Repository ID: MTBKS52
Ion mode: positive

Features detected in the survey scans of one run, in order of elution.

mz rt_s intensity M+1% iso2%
457.294 1028 2.7e1 - -
572.520 1028 2.6e1 - -
597.612 1028 2.4e1 - -
591.574 1028 2.3e1 - -
496.496 1028 1.9e1 - -
574.527 1029 3.6e1 - -
510.499 1029 3.3e1 - -
579.563 1029 3.2e1 - -
567.574 1029 3.2e1 - -
603.559 1029 2.6e1 - -
566.897 1029 2.5e1 - -
625.656 1029 2.4e1 - -
617.581 1029 2.3e1 - -
859.615 1029 4.6e1 - -
637.650 1029 2.8e1 - -
686.654 1029 2.7e1 - -
639.666 1029 2.6e1 - -
508.479 1029 2.4e1 - -
668.593 1029 2.3e1 - -
506.463 1029 1.9e1 - -
197.980 1029 1.7e1 - -
550.534 1030 5.1e1 - -
634.636 1030 5.0e1 - -
498.912 1030 2.7e1 - -
549.514 1030 2.3e1 - -
571.480 1030 1.6e1 - -
614.565 1030 2.5e1 - -
484.485 1030 1.9e1 - -
581.578 1031 3.5e1 - -
217.104 1031 2.7e1 - -
520.486 1031 2.6e1 - -
480.455 1031 2.0e1 52 -
561.526 1031 1.5e1 - -
554.566 1031 4.6e1 - -
401.937 1031 3.9e1 - -
860.618 1031 3.2e1 - -
563.540 1031 2.7e1 - -
659.632 1031 2.1e1 - -
705.830 1031 1.4e1 - -
368.390 1032 5.2e1 33 -
362.933 1032 5.0e1 - -
524.520 1032 4.3e1 - -
583.606 1032 2.5e1 - -
667.689 1032 2.1e1 - -
544.474 1032 1.7e1 - -
531.399 1032 4.4e1 - -
129.990 1032 4.3e1 - -
593.589 1032 4.1e1 - -
602.578 1032 3.9e1 - -
678.681 1032 3.9e1 - -
686.671 1032 2.9e1 - -
400.320 1032 2.1e1 - -
535.500 1032 1.9e1 - -
440.947 1032 1.4e1 - -
616.569 1033 4.4e1 - -
548.514 1033 4.4e1 - -
469.925 1033 4.1e1 - -
566.878 1033 2.9e1 - -
575.407 1033 2.8e1 - -
537.514 1033 2.3e1 - -
741.866 1033 1.9e1 - -
541.552 1033 1.8e1 - -
732.742 1033 1.4e1 - -
182.192 1034 3.2e1 - -
537.913 1034 2.6e1 - -
659.621 1034 2.5e1 - -
103.958 1034 2.2e1 - -
660.648 1034 4.4e1 - -
616.583 1034 4.1e1 - -
595.603 1034 3.5e1 - -
522.503 1034 3.4e1 - -
619.440 1034 2.8e1 - -
508.484 1034 2.7e1 - -
102.093 1034 1.7e1 - -
909.797 1034 1.2e1 - -
487.363 1035 4.7e1 - -
355.287 1035 4.4e1 - -
422.340 1035 3.7e1 - -
551.532 1035 2.9e1 - -
539.531 1035 2.4e1 - -
700.662 1035 2.0e1 - -
802.784 1035 1.5e1 - -
480.419 1035 1.3e1 - -
663.458 1035 5.3e1 47 -
708.511 1035 4.5e1 - -
229.144 1035 3.8e1 - -
672.650 1035 2.9e1 - -
583.592 1035 2.6e1 - -
577.546 1035 2.4e1 - -
702.869 1035 2.2e1 - -
521.490 1035 1.9e1 - -
601.554 1035 1.5e1 - -
841.793 1035 1.4e1 - -
550.538 1036 5.5e1 - -
763.522 1036 4.9e1 - -
750.521 1036 4.9e1 - -
764.542 1036 3.9e1 51 -
588.539 1036 3.4e1 - -
498.901 1036 3.2e1 - -
694.497 1036 3.1e1 - -
770.848 1036 2.3e1 - -
705.705 1036 1.8e1 - -
341.265 1036 1.3e1 - -
595.594 1036 3.8e1 - -
663.665 1036 3.0e1 - -
619.601 1036 2.9e1 - -
702.678 1036 2.4e1 - -
102.130 1036 2.3e1 - -
582.598 1037 5.4e1 49 -
536.522 1037 4.5e1 - -
644.614 1037 4.0e1 - -
674.665 1037 3.4e1 - -
574.523 1037 3.4e1 - -
600.548 1037 3.2e1 - -
572.512 1037 2.5e1 - -
673.898 1037 2.4e1 - -
766.736 1037 1.5e1 - -
635.636 1037 3.4e1 - -
553.553 1037 3.1e1 - -
634.884 1037 2.4e1 - -
544.476 1037 1.2e1 - -
538.543 1038 5.0e1 - -
609.616 1038 3.5e1 - -
605.584 1038 3.1e1 - -
520.486 1038 2.7e1 - -
546.510 1038 2.5e1 - -
339.354 1038 2.0e1 - -
535.493 1038 1.9e1 - -
359.240 1038 1.6e1 - -
576.904 1038 1.5e1 - -
485.351 1038 1.4e1 - -
355.282 1038 5.4e1 - -
304.976 1038 3.5e1 - -
652.678 1038 3.4e1 - -
509.490 1038 1.4e1 - -
243.125 1038 1.1e1 - -
662.656 1039 5.4e1 - -
676.678 1039 4.1e1 - -
182.196 1039 3.2e1 - -
633.611 1039 3.1e1 - -
690.695 1039 3.1e1 - -
607.430 1039 2.2e1 - -
643.596 1039 2.0e1 - -
569.835 1039 1.5e1 - -
644.919 1039 1.4e1 - -
592.821 1039 1.3e1 - -
552.545 1039 5.3e1 - -
562.539 1039 4.8e1 - -
664.670 1039 4.1e1 - -
661.642 1039 3.2e1 - -
560.519 1039 3.0e1 - -
651.666 1039 2.6e1 - -
555.569 1039 2.4e1 - -
549.517 1039 2.3e1 - -
462.858 1039 1.3e1 - -
362.928 1040 5.0e1 - -
664.682 1040 3.7e1 - -
534.503 1040 3.5e1 - -
510.502 1040 3.5e1 - -
692.702 1040 2.5e1 - -
197.977 1040 2.3e1 - -
498.495 1040 2.4e1 - -
666.694 1040 2.0e1 - -
860.652 1040 1.9e1 - -
124.090 1040 1.8e1 - -
809.845 1040 1.6e1 - -
682.626 1040 1.5e1 - -
650.662 1041 4.8e1 - -
413.264 1041 3.9e1 - -
644.607 1041 3.8e1 - -
146.982 1041 3.5e1 - -
589.552 1041 2.2e1 - -
741.880 1041 2.1e1 - -
514.534 1041 2.0e1 - -
537.528 1041 2.0e1 - -
716.719 1041 2.0e1 - -
523.508 1041 1.9e1 - -
359.240 1041 1.6e1 - -
562.531 1041 4.6e1 - -
469.929 1041 4.5e1 - -
619.461 1041 3.0e1 - -
625.652 1041 2.3e1 - -
359.234 1041 1.8e1 - -
533.490 1041 1.8e1 - -
326.879 1041 1.3e1 - -
637.652 1042 3.2e1 - -
634.879 1042 2.9e1 - -
141.960 1042 2.5e1 - -
770.834 1042 2.3e1 - -
684.643 1042 2.2e1 - -
666.825 1042 2.0e1 - -
653.682 1042 1.9e1 - -
680.711 1042 1.9e1 - -
637.436 1042 1.9e1 - -
541.553 1042 1.5e1 - -
568.580 1042 5.1e1 - -
588.551 1042 4.0e1 - -
688.665 1042 3.6e1 - -
487.371 1042 3.2e1 - -
566.889 1042 3.1e1 - -
521.484 1042 1.8e1 - -
691.704 1042 1.8e1 - -
977.763 1042 1.6e1 - -
528.533 1042 1.5e1 - -
136.025 1042 1.3e1 - -
628.580 1043 2.9e1 - -
570.586 1043 2.4e1 - -
456.315 1043 1.6e1 - -
938.737 1043 1.2e1 - -
633.621 1043 2.4e1 - -
838.852 1043 2.0e1 - -
677.676 1043 1.7e1 - -
501.864 1043 1.1e1 - -
684.200 1044 3.6e1 - -
526.533 1044 3.6e1 - -
698.214 1044 3.5e1 - -
496.483 1044 3.1e1 - -
699.216 1044 2.9e1 - -
537.514 1044 2.5e1 - -
433.338 1044 1.9e1 - -
365.889 1044 1.7e1 - -
773.811 1044 1.4e1 - -
519.459 1044 1.4e1 - -
443.326 1044 4.7e1 - -
621.616 1044 3.5e1 - -
574.535 1044 3.4e1 - -
685.199 1044 2.8e1 - -
542.565 1044 2.6e1 - -
611.633 1044 2.4e1 - -
700.224 1044 2.4e1 - -
728.712 1044 1.6e1 - -
712.676 1044 1.5e1 - -
343.976 1044 1.3e1 - -
699.228 1045 2.7e1 - -
471.324 1045 2.5e1 - -
654.608 1045 2.2e1 - -
584.599 1045 2.1e1 - -
626.656 1045 2.0e1 - -
569.848 1045 1.6e1 - -
1022.652 1045 3.1e1 - -
670.621 1045 2.8e1 - -
702.695 1045 2.6e1 - -
551.540 1045 2.6e1 - -
704.695 1045 2.4e1 - -
645.616 1045 2.1e1 - -
557.486 1045 1.5e1 - -
508.930 1045 1.4e1 - -
229.142 1046 4.4e1 - -
455.316 1046 4.3e1 - -
619.597 1046 3.3e1 - -
686.204 1046 2.7e1 - -
487.359 1046 2.7e1 - -
572.524 1046 2.7e1 - -
498.505 1046 2.4e1 - -
217.103 1046 2.1e1 - -
482.469 1046 1.8e1 - -
530.847 1046 1.6e1 - -
576.916 1046 1.4e1 - -
556.469 1046 1.3e1 - -
616.581 1046 4.6e1 - -
554.556 1046 4.4e1 - -
524.512 1046 3.7e1 - -
690.694 1046 2.7e1 - -
577.556 1046 2.6e1 - -
586.539 1046 2.2e1 - -
186.152 1046 2.2e1 - -
730.707 1046 1.4e1 - -
600.545 1047 2.8e1 - -
560.521 1047 2.7e1 - -
563.534 1047 2.7e1 - -
661.652 1047 2.1e1 - -
675.647 1047 2.0e1 - -
147.934 1047 1.5e1 - -
129.988 1047 5.0e1 - -
658.637 1047 3.6e1 - -
561.527 1047 1.9e1 - -
696.645 1047 1.6e1 - -
497.494 1047 1.1e1 - -
607.597 1048 4.2e1 - -
652.666 1048 3.8e1 - -
674.665 1048 3.2e1 - -
532.488 1048 2.2e1 - -
661.638 1048 2.1e1 - -
575.534 1048 2.0e1 - -
339.342 1048 1.5e1 - -
464.420 1048 1.3e1 - -
149.933 1048 1.3e1 - -
610.626 1048 4.9e1 - -
644.614 1048 4.1e1 - -
605.581 1048 3.1e1 - -
484.489 1048 1.9e1 - -
744.732 1048 1.6e1 - -
492.447 1048 1.3e1 - -
456.318 1048 1.2e1 - -
582.589 1049 5.0e1 - -
413.277 1049 4.9e1 - -
304.973 1049 4.2e1 - -
215.128 1049 3.5e1 - -
666.695 1049 3.4e1 - -
442.302 1049 2.7e1 - -
520.489 1049 2.4e1 - -
698.651 1049 2.0e1 - -
462.849 1049 1.3e1 - -
273.170 1049 5.1e1 - -
540.541 1049 4.0e1 - -
591.574 1049 3.1e1 - -
614.566 1049 2.6e1 - -
512.515 1049 2.6e1 44 -
700.677 1049 2.2e1 - -
631.595 1050 2.1e1 - -
657.610 1050 2.0e1 - -
716.713 1050 1.9e1 - -
301.154 1050 1.5e1 - -
527.522 1050 1.5e1 - -
689.525 1050 1.3e1 - -
616.580 1050 4.8e1 - -
554.564 1050 4.8e1 - -
638.661 1050 4.3e1 43 -
498.902 1050 4.2e1 - -
602.553 1050 3.8e1 - -
623.434 1050 3.4e1 - -
658.625 1050 3.3e1 - -
595.602 1050 2.9e1 - -
670.627 1050 2.1e1 - -
816.572 1050 1.4e1 - -
587.526 1050 1.3e1 - -
602.568 1051 4.3e1 47 -
673.892 1051 2.3e1 - -
569.590 1051 2.3e1 - -
556.589 1051 1.7e1 - -
331.205 1051 1.7e1 - -
547.490 1051 1.5e1 - -
624.643 1051 5.2e1 - -
632.614 1051 5.2e1 - -
646.623 1051 5.0e1 - -
604.590 1051 4.8e1 - -
593.578 1051 4.3e1 - -
676.675 1051 3.4e1 - -
1221.751 1051 3.1e1 - -
514.531 1051 1.5e1 - -
273.169 1052 4.5e1 - -
588.554 1052 4.1e1 - -
494.473 1052 2.0e1 - -
706.730 1052 1.9e1 - -
124.089 1052 1.9e1 - -
506.465 1052 1.9e1 - -
559.499 1052 1.6e1 - -
561.522 1052 1.6e1 - -
709.719 1052 1.2e1 - -
650.663 1052 5.0e1 - -
568.584 1052 4.9e1 - -
574.528 1052 3.6e1 - -
526.536 1052 3.4e1 - -
612.634 1052 2.2e1 - -
691.687 1052 1.7e1 - -
712.890 1052 1.6e1 - -
136.023 1052 1.3e1 - -
550.531 1053 5.2e1 - -
229.145 1053 3.9e1 - -
524.520 1053 3.7e1 - -
565.549 1053 3.1e1 - -
508.483 1053 2.6e1 - -
649.656 1053 2.4e1 - -
141.962 1053 2.2e1 - -
598.637 1053 2.2e1 - -
679.689 1053 2.1e1 - -
718.720 1053 1.9e1 - -
523.497 1053 1.7e1 - -
730.740 1053 1.4e1 - -
536.517 1053 4.2e1 - -
338.349 1053 3.8e1 - -
522.504 1053 3.5e1 - -
678.694 1053 3.5e1 - -
526.526 1053 2.8e1 - -
692.712 1053 2.7e1 - -
112.088 1053 1.8e1 - -
433.335 1053 1.5e1 - -
612.555 1053 1.4e1 - -
550.538 1054 5.1e1 - -
562.541 1054 3.7e1 - -
102.129 1054 3.6e1 - -
674.651 1054 3.6e1 69 -
593.588 1054 2.9e1 - -
659.640 1054 2.5e1 - -
197.978 1054 1.9e1 - -
508.938 1054 1.7e1 - -
532.495 1054 1.7e1 - -
304.977 1054 2.8e1 - -
686.662 1054 2.7e1 - -
603.567 1054 2.3e1 - -
547.500 1054 1.5e1 - -
652.680 1055 3.3e1 - -
186.152 1055 3.2e1 - -
215.130 1055 3.0e1 - -
534.493 1055 2.5e1 - -
611.649 1055 1.5e1 - -
653.673 1055 1.4e1 - -
616.574 1055 3.3e1 - -
623.619 1055 3.3e1 - -
257.134 1055 1.6e1 - -
